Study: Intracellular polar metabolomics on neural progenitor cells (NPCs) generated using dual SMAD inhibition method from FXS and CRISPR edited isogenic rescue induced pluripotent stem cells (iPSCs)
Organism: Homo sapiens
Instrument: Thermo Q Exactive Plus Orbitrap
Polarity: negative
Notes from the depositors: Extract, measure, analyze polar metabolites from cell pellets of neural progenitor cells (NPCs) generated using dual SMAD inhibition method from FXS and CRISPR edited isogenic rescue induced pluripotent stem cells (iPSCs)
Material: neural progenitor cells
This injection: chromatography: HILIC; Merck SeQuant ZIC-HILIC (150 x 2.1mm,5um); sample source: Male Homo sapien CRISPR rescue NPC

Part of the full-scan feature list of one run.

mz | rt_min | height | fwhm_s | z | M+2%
177.077 | 9.38 | 1.5e5 | 7 | - | -
146.035 | 9.38 | 1.5e5 | 9 | - | -
213.089 | 9.38 | 1.5e5 | 7 | - | -
164.046 | 9.38 | 1.4e5 | 6 | - | -
152.045 | 9.38 | 1.4e5 | 6 | - | -
347.040 | 9.38 | 1.4e5 | 13 | - | -
116.024 | 9.38 | 1.4e5 | 7 | - | -
146.071 | 9.38 | 1.3e5 | 9 | - | -
200.093 | 9.38 | 1.2e5 | 4 | - | -
188.057 | 9.38 | 1.2e5 | 4 | - | -
97.039 | 9.38 | 1.2e5 | 13 | - | -
166.061 | 9.38 | 1.1e5 | 4 | - | -
126.055 | 9.38 | 1.1e5 | 56 | - | -
183.067 | 9.38 | 1.1e5 | 6 | - | -
196.062 | 9.38 | 1.1e5 | 7 | - | -
150.030 | 9.38 | 1.0e5 | 6 | - | -
241.084 | 9.38 | 9.9e4 | 11 | - | -
123.019 | 9.38 | 9.9e4 | 11 | - | -
191.093 | 9.38 | 9.6e4 | 6 | - | -
120.019 | 9.38 | 9.2e4 | 6 | - | -
108.055 | 9.38 | 9.0e4 | 6 | - | -
185.056 | 9.38 | 8.6e4 | 11 | - | -
211.073 | 9.38 | 8.5e4 | 11 | - | -
191.057 | 9.38 | 8.2e4 | 7 | - | -
138.055 | 9.38 | 7.8e4 | 26 | - | -
530.173 | 9.39 | 2.2e5 | 10 | 1 | 6
237.091 | 9.39 | 1.6e5 | 34 | - | -
167.996 | 9.41 | 8.4e5 | 13 | - | -
295.967 | 9.41 | 5.7e5 | 7 | - | -
233.078 | 9.41 | 3.3e5 | 15 | - | -
340.998 | 9.41 | 3.0e5 | 6 | - | -
260.089 | 9.41 | 1.8e5 | 10 | 1 | -
303.013 | 9.41 | 1.7e5 | 7 | - | -
94.976 | 9.41 | 1.2e5 | 13 | - | -
166.017 | 9.41 | 1.1e5 | 39 | - | -
139.039 | 9.41 | 9.0e4 | 39 | - | -
373.944 | 9.41 | 8.9e4 | 7 | 1 | -
186.040 | 9.41 | 8.5e4 | 10 | - | -
398.131 | 9.41 | 8.4e4 | 10 | 1 | -
467.092 | 9.41 | 4.1e5 | 10 | 1 | 8
